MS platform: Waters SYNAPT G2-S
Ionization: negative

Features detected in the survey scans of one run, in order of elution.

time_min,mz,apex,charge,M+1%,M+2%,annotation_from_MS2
4.29,187.096,3.2e4,1,8,-,
4.29,209.078,1.8e4,-,-,-,C9H14NaO4-
4.29,413.136,1.7e4,1,15,-,
4.29,125.097,5.3e3,-,-,-,
4.29,387.196,3.5e3,-,-,-,
4.29,277.064,3.0e3,-,-,-,
4.29,377.058,1.4e3,-,-,-,
4.29,425.138,1.4e3,-,-,-,
4.29,169.086,1.1e3,-,-,-,
4.34,477.094,6.7e3,-,-,-,
4.34,396.105,5.0e3,1,23,-,
4.34,427.190,4.0e3,-,-,-,
4.40,385.180,5.3e3,-,-,-,
4.40,449.195,2.9e3,1,31,-,
4.40,373.144,2.4e3,-,-,-,
4.48,337.133,2.4e4,-,-,-,
4.48,145.061,6.7e3,-,-,-,
4.48,243.121,3.9e3,-,-,-,
4.48,429.205,2.8e3,-,-,-,
4.48,433.200,1.3e3,-,-,-,
4.48,327.105,1.2e3,-,-,-,
4.48,389.138,1.2e3,-,-,-,
4.54,345.150,3.3e6,1,15,2,
4.54,269.148,4.0e5,1,11,1,
4.54,713.284,3.8e5,-,-,-,
4.54,413.136,7.2e4,1,16,-,
4.54,690.301,1.1e4,-,-,-,
4.54,781.269,1.0e4,-,-,-,
4.54,445.072,9.6e3,-,-,-,
4.54,251.137,8.1e3,-,-,-,
4.54,361.144,8.0e3,-,-,-,
4.54,444.064,4.6e3,-,-,-,
4.54,429.104,4.0e3,-,-,-,
4.54,411.195,3.7e3,-,-,-,
4.54,285.130,2.7e3,-,-,-,
4.54,490.068,2.5e3,-,-,-,
4.54,367.131,1.6e3,-,-,-,
4.62,405.169,4.6e4,1,18,-,
4.62,245.137,1.0e4,-,-,-,
4.62,427.150,8.5e3,1,24,-,
4.62,485.157,7.3e3,-,-,-,
4.62,227.126,1.9e3,-,-,-,
4.62,445.200,1.7e3,1,17,-,
4.62,361.181,1.6e3,-,-,-,
4.68,383.147,7.2e3,-,-,-,
4.68,201.021,7.1e3,-,-,-,
4.76,269.136,5.9e3,-,-,-,
4.76,363.159,2.2e3,-,-,-,
4.76,385.144,1.7e3,1,23,-,
4.81,345.150,6.8e5,1,14,-,
4.81,413.135,7.3e4,1,17,4,
4.81,481.120,1.1e4,1,22,-,
4.81,549.106,6.2e3,-,-,-,
4.81,445.069,3.6e3,-,-,-,
4.81,403.107,2.9e3,-,-,-,
4.81,617.091,2.6e3,-,-,-,
4.81,490.067,2.5e3,-,-,-,
4.81,494.045,2.3e3,-,-,-,
4.81,497.088,1.5e3,-,-,-,
4.81,521.176,1.5e3,-,-,-,
4.81,565.076,1.2e3,-,-,-,
4.87,429.186,6.7e3,-,-,-,
4.87,513.223,2.6e3,-,-,-,
4.95,383.165,2.6e3,-,-,-,
4.95,183.102,2.3e3,-,-,-,
5.01,377.079,1.6e3,-,-,-,
5.09,425.174,2.2e4,1,24,-,
5.09,185.117,1.2e3,-,-,-,
5.14,477.095,3.2e5,1,20,4,
5.14,499.076,8.1e4,1,20,3,
5.14,345.150,6.0e4,1,16,-,
5.14,243.121,1.8e4,1,14,-,C12H19O5-
5.14,567.062,1.2e4,1,25,-,
5.14,265.103,7.9e3,-,-,-,
5.14,199.132,7.6e3,-,-,-,
5.14,229.015,6.7e3,-,-,-,
5.14,301.068,5.8e3,-,-,-,
5.14,635.046,4.3e3,1,35,-,
5.14,576.009,4.0e3,-,-,-,
5.14,361.144,2.6e3,-,-,-,
5.14,515.049,2.5e3,-,-,-,
5.14,703.031,2.2e3,-,-,-,
5.14,561.044,2.1e3,-,-,-,
5.14,414.139,1.6e3,-,-,-,
5.14,629.030,1.4e3,-,-,-,
5.14,387.196,1.3e3,-,-,-,
5.14,333.089,1.3e3,-,-,-,
5.14,149.060,1.2e3,-,-,-,
5.22,174.955,4.7e3,-,-,-,
5.22,272.093,3.7e3,-,-,-,
5.22,199.096,1.6e3,-,-,-,
5.28,130.966,1.7e3,-,-,-,
5.34,385.181,6.2e3,1,22,-,
5.34,145.930,2.7e3,-,-,-,
5.34,248.958,1.8e3,-,-,-,
5.34,453.166,1.2e3,-,-,-,
5.42,405.170,5.9e3,-,-,-,
5.42,112.985,3.7e3,-,-,-,
5.42,273.167,3.2e3,1,15,-,
5.42,383.165,2.7e3,-,-,-,
5.42,239.901,2.2e3,-,-,-,
5.42,235.924,1.6e3,-,-,-,
5.47,367.008,2.6e4,1,14,-,
5.47,355.098,7.0e3,-,-,-,
5.47,199.096,5.8e3,1,15,-,
5.47,409.180,4.5e3,-,-,-,
5.47,388.989,4.4e3,-,-,-,
5.47,221.078,4.3e3,-,-,-,
5.47,203.128,3.6e3,-,-,-,
5.47,274.109,1.6e3,-,-,-,
5.47,185.117,1.5e3,-,-,-,
5.55,400.137,4.5e3,1,43,-,
5.61,439.153,3.5e5,1,18,-,
5.61,461.135,8.2e4,-,-,-,
5.61,543.271,5.6e4,-,-,-,
5.61,445.182,3.2e3,-,-,-,
5.69,377.175,9.8e3,-,-,-,
5.69,399.157,3.6e3,-,-,-,
5.69,449.194,3.2e3,1,27,-,
5.69,155.107,3.1e3,-,-,-,
5.69,243.121,2.5e3,-,-,-,
5.69,471.176,1.1e3,-,-,-,
5.75,385.144,3.0e3,-,-,-,
5.75,385.105,2.7e3,-,-,-,
5.75,383.128,1.2e3,-,-,-,
5.81,347.166,1.6e4,-,-,-,
5.81,317.119,4.4e3,-,-,-,
5.81,383.164,4.1e3,-,-,-,
5.81,415.150,3.3e3,-,-,-,
5.81,413.135,2.7e3,1,19,-,
5.88,381.022,5.8e5,-,-,-,
5.88,409.142,1.8e3,-,-,-,
5.88,265.102,1.3e3,-,-,-,
5.94,199.096,4.2e4,-,-,-,
5.94,385.180,8.8e3,1,16,-,
5.94,411.196,8.0e3,1,22,-,
5.94,349.145,2.4e3,-,-,-,
5.94,259.152,2.2e3,-,-,-,
5.94,403.154,1.2e3,-,-,-,
6.02,541.254,2.7e5,1,25,7,
6.02,609.239,2.5e4,-,-,-,
6.02,439.153,2.0e4,1,24,-,
6.02,183.101,1.9e4,-,-,-,
6.02,445.199,1.6e4,1,23,-,
6.02,448.153,1.1e4,1,26,-,
6.02,281.099,7.3e3,-,-,-,
6.02,407.185,3.3e3,-,-,-,
6.02,427.151,2.5e3,-,-,-,
6.02,381.131,2.3e3,-,-,-,
6.02,269.173,2.2e3,-,-,-,
6.02,405.073,2.0e3,-,-,-,
6.02,461.135,1.8e3,-,-,-,
6.02,274.108,1.5e3,-,-,-,
6.08,453.168,5.7e4,1,23,-,
6.08,345.150,1.4e4,-,-,-,
6.08,297.130,6.4e3,-,-,-,
6.08,318.132,5.1e3,-,-,-,
6.08,443.184,2.7e3,-,-,-,
6.16,167.107,4.0e4,-,-,-,
6.16,383.148,1.8e4,1,19,-,
6.16,477.226,1.5e4,-,-,-,
6.16,537.223,9.1e3,1,34,-,
6.16,201.112,8.8e3,-,-,-,
6.16,429.205,8.3e3,-,-,-,
6.16,387.196,7.9e3,-,-,-,
6.16,499.207,3.7e3,-,-,-,
6.16,363.161,3.3e3,-,-,-,
6.16,532.278,2.5e3,-,-,-,
6.16,399.157,2.3e3,-,-,-,
6.16,497.192,1.2e3,1,32,-,
6.22,539.240,2.9e5,1,26,-,
6.22,462.169,1.2e5,1,20,-,
6.22,354.097,8.8e4,-,-,-,
6.22,389.176,1.6e4,1,24,-,
6.22,607.225,1.3e4,-,-,-,
6.22,505.256,1.2e4,-,-,-,
6.22,431.185,1.0e4,1,22,-,
6.22,269.137,4.2e3,-,-,-,
6.22,577.215,4.2e3,-,-,-,
6.22,431.220,4.0e3,1,22,-,
6.22,411.158,3.7e3,1,17,-,
6.22,223.094,3.1e3,-,-,-,
6.22,131.035,3.0e3,-,-,-,
6.22,357.150,2.9e3,-,-,-,
6.22,179.107,2.7e3,-,-,-,
6.22,253.142,2.7e3,-,-,-,
6.22,528.281,1.4e3,-,-,-,
6.22,447.216,1.4e3,-,-,-,
6.28,213.111,3.0e4,-,-,-,
6.28,327.141,2.7e4,-,-,-,
6.28,425.175,1.7e4,1,22,-,
6.28,514.275,1.3e4,1,31,-,
6.28,235.093,1.1e4,-,-,-,
6.28,267.121,6.5e3,-,-,-,
6.28,503.241,4.6e3,-,-,-,
6.28,246.072,4.3e3,2,31,-,
6.28,459.143,1.9e3,-,-,-,
6.28,255.157,1.6e3,-,-,-,
6.28,287.147,1.3e3,-,-,-,
6.28,405.170,1.2e3,-,-,-,
6.28,465.169,1.1e3,-,-,-,
6.36,433.201,9.0e4,1,19,-,
6.36,387.160,4.4e4,1,19,-,
6.36,479.220,3.2e4,1,28,-,
6.36,453.169,1.8e4,1,27,-,
6.36,455.181,1.7e4,1,23,-,
6.36,525.260,1.1e4,1,31,-,
6.36,273.168,8.9e3,-,-,-,
6.36,549.222,4.4e3,1,41,-,
6.36,455.147,3.9e3,-,-,-,
6.36,547.205,3.9e3,-,-,-,
6.36,169.122,3.2e3,-,-,-,
6.36,523.167,2.0e3,-,-,-,
6.36,423.159,1.1e3,-,-,-,
6.42,352.081,3.7e5,1,15,5,
6.42,272.126,8.0e4,1,16,-,
6.42,341.119,3.6e4,1,17,-,
6.42,481.235,2.6e4,1,28,-,
6.42,165.091,1.5e4,-,-,-,
6.42,409.105,1.2e4,-,-,-,
6.42,481.199,6.4e3,-,-,-,
6.42,257.137,5.0e3,-,-,-,
6.42,437.173,4.5e3,-,-,-,
6.42,511.245,4.4e3,-,-,-,
6.42,249.111,3.9e3,-,-,-,
6.42,415.226,3.6e3,-,-,-,
6.42,193.034,3.5e3,-,-,-,
6.42,339.104,2.3e3,-,-,-,
6.42,299.183,2.0e3,-,-,-,
6.42,257.173,1.9e3,-,-,-,
6.42,469.164,1.5e3,-,-,-,
6.42,388.169,1.5e3,-,-,-,
6.42,346.164,1.3e3,-,-,-,
6.42,477.091,1.2e3,-,-,-,
6.42,279.119,1.1e3,-,-,-,
6.50,343.135,2.4e5,1,14,2,
6.50,175.024,4.3e4,1,6,-,
6.50,411.121,4.1e4,1,18,-,
6.50,113.024,3.3e4,1,5,-,
6.50,709.254,2.9e4,-,-,-,
6.50,373.145,2.3e4,-,-,-,
6.50,479.106,3.2e3,-,-,-,
6.50,131.035,2.9e3,-,-,-,
6.50,133.014,2.6e3,-,-,-,
6.50,265.142,2.5e3,-,-,-,
6.50,442.048,2.5e3,-,-,-,
6.50,162.022,2.1e3,-,-,-,
6.50,483.048,1.9e3,-,-,-,
6.50,430.209,1.9e3,-,-,-,
6.50,427.154,1.6e3,-,-,-,
6.50,157.013,1.5e3,-,-,-,
6.50,331.135,1.4e3,-,-,-,
6.50,377.212,1.2e3,-,-,-,
6.50,533.285,1.1e3,-,-,-,
6.56,528.253,2.9e4,-,-,-,
6.56,385.163,1.5e4,1,20,-,
6.56,629.341,1.3e4,-,-,-,
6.56,429.170,1.1e4,1,18,-,
6.56,225.111,7.2e3,-,-,-,
6.56,229.143,5.5e3,-,-,-,
6.56,527.275,4.7e3,-,-,-,
6.56,523.245,4.4e3,1,37,-,
6.56,269.136,3.2e3,-,-,-,
6.56,373.181,2.5e3,-,-,-,
6.56,530.258,2.4e3,-,-,-,
6.56,379.206,2.0e3,-,-,-,
6.56,403.190,1.8e3,-,-,-,
6.56,451.150,1.5e3,-,-,-,
6.56,247.093,1.5e3,-,-,-,
6.56,417.170,1.4e3,-,-,-,
6.56,211.132,1.4e3,-,-,-,
6.64,467.184,4.1e4,-,-,-,
6.64,505.256,2.9e4,1,26,-,
6.64,415.191,2.1e4,1,18,-,
6.64,319.136,1.2e4,-,-,-,
6.64,231.048,1.0e4,-,-,-,
6.64,314.138,4.3e3,-,-,-,
6.64,483.248,3.6e3,-,-,-,
6.64,237.110,2.6e3,-,-,-,
6.64,181.122,2.5e3,-,-,-,
6.64,507.214,2.1e3,-,-,-,
6.64,488.184,1.8e3,-,-,-,
6.70,305.157,4.9e4,-,-,-,
6.70,329.156,4.5e4,1,16,-,
6.70,441.169,1.5e4,-,-,-,
6.70,463.226,6.6e3,1,26,-,
6.70,391.191,5.2e3,1,17,-,
6.70,387.197,4.1e3,-,-,-,
6.70,459.215,3.9e3,-,-,-,
6.70,271.152,3.8e3,-,-,-,
6.70,413.175,3.2e3,1,30,-,
6.70,259.153,2.9e3,-,-,-,
6.70,643.357,2.7e3,-,-,-,
6.70,409.179,2.2e3,-,-,-,
6.70,185.118,1.7e3,-,-,-,
6.70,293.135,1.3e3,-,-,-,
6.70,483.177,1.2e3,-,-,-,
6.70,365.118,1.2e3,-,-,-,
6.70,297.167,1.1e3,-,-,-,
6.76,526.238,2.4e4,1,41,-,
6.76,435.216,1.3e4,1,22,-,
6.76,461.213,1.2e4,1,29,-,
6.76,509.266,1.2e4,1,30,-,
6.76,583.301,1.1e4,-,-,-,
6.76,427.190,9.0e3,1,23,-,
6.76,514.274,6.7e3,-,-,-,
6.76,457.198,3.8e3,1,25,-,
6.76,405.207,2.6e3,-,-,-,
6.76,462.278,2.4e3,1,36,-,
6.76,315.177,2.1e3,-,-,-,
6.76,529.252,1.9e3,-,-,-,
6.76,577.251,1.7e3,-,-,-,
6.76,267.157,1.2e3,-,-,-,
6.76,383.165,1.1e3,-,-,-,
6.76,495.176,1.1e3,-,-,-,
6.84,227.127,9.1e3,-,-,-,
6.84,407.274,6.9e3,1,25,-,
6.84,367.135,5.4e3,-,-,-,
6.84,397.181,3.3e3,-,-,-,
6.84,249.109,3.3e3,-,-,-,
6.84,611.330,1.9e3,-,-,-,
6.84,263.125,1.5e3,-,-,-,
6.84,451.188,1.1e3,-,-,-,
6.84,449.173,1.1e3,-,-,-,
6.89,495.215,3.5e4,-,-,-,
6.89,567.306,1.2e4,-,-,-,
6.89,499.284,1.1e4,-,-,-,
6.89,511.209,8.2e3,-,-,-,
6.89,302.139,4.5e3,-,-,-,
6.89,251.126,4.2e3,-,-,-,
6.89,565.291,3.2e3,1,34,-,
6.89,311.165,2.5e3,1,21,-,
6.89,232.057,2.1e3,-,-,-,
6.89,625.347,2.0e3,-,-,-,
6.89,589.290,2.0e3,-,-,-,
6.89,239.127,1.5e3,-,-,-,
6.89,479.182,1.4e3,-,-,-,
6.97,511.282,8.4e4,1,26,-,
6.97,367.153,5.1e4,1,21,12,
6.97,417.206,3.5e4,1,22,-,
6.97,624.327,2.1e4,1,36,-,
6.97,345.151,1.1e4,1,21,-,
6.97,280.619,1.0e4,2,37,-,
6.97,389.176,9.2e3,1,26,-,
6.97,439.188,7.1e3,1,24,-,
6.97,579.267,6.7e3,-,-,-,
6.97,463.227,5.8e3,1,24,-,
6.97,497.268,4.6e3,1,29,-,
6.97,413.136,2.9e3,-,-,-,
6.97,441.205,2.9e3,-,-,-,
6.97,281.619,2.0e3,2,20,-,
6.97,443.221,1.7e3,1,29,-,
6.97,483.213,1.3e3,-,-,-,
7.03,443.149,8.7e4,1,20,-,
7.03,528.254,6.7e4,1,28,9,
7.03,550.235,1.1e4,1,32,-,
7.03,464.294,8.9e3,-,-,-,
7.03,287.608,6.7e3,2,31,-,
7.03,229.143,4.1e3,-,-,-,
7.03,627.363,4.1e3,1,38,-,
7.03,437.135,2.6e3,-,-,-,
7.03,431.221,2.5e3,-,-,-,
7.11,465.241,1.9e5,1,24,-,
7.11,413.211,7.3e4,1,22,3,
7.11,175.024,3.2e4,-,-,-,
7.11,465.130,3.1e4,-,-,-,
7.11,533.226,2.0e4,-,-,-,
7.11,481.197,7.7e3,-,-,-,
7.11,241.142,3.6e3,-,-,-,
7.11,455.221,2.1e3,1,17,-,
7.11,285.168,1.9e3,-,-,-,
7.11,491.314,1.5e3,-,-,-,
7.17,378.096,3.5e4,-,-,-,
7.17,487.246,6.2e3,1,24,-,
7.17,405.258,5.3e3,-,-,-,
7.17,238.075,3.0e3,2,33,-,
7.17,509.229,1.9e3,-,-,-,
7.17,183.101,1.5e3,-,-,-,
7.17,353.194,1.3e3,-,-,-,
7.23,369.169,4.3e5,1,17,5,
7.23,448.299,2.1e5,-,-,-,
7.23,471.234,1.5e4,-,-,-,
7.23,517.289,7.2e3,-,-,-,
7.23,463.246,3.6e3,-,-,-,
7.23,347.167,2.5e3,-,-,-,
7.23,439.151,1.8e3,-,-,-,
7.23,304.154,1.2e3,-,-,-,
7.31,446.284,3.1e5,-,-,-,
7.31,514.269,3.7e4,1,31,-,
7.31,489.261,1.4e4,1,22,-,
7.31,510.243,1.2e4,-,-,-,
7.31,607.337,7.1e3,-,-,-,
7.31,511.246,6.6e3,-,-,-,
7.31,419.222,3.9e3,-,-,-,
7.31,611.368,3.5e3,-,-,-,
7.31,245.065,2.9e3,2,36,-,
7.31,333.187,2.9e3,-,-,-,
7.31,183.138,2.5e3,-,-,-,
7.31,495.250,1.5e3,-,-,-,
7.37,567.306,6.9e3,-,-,-,
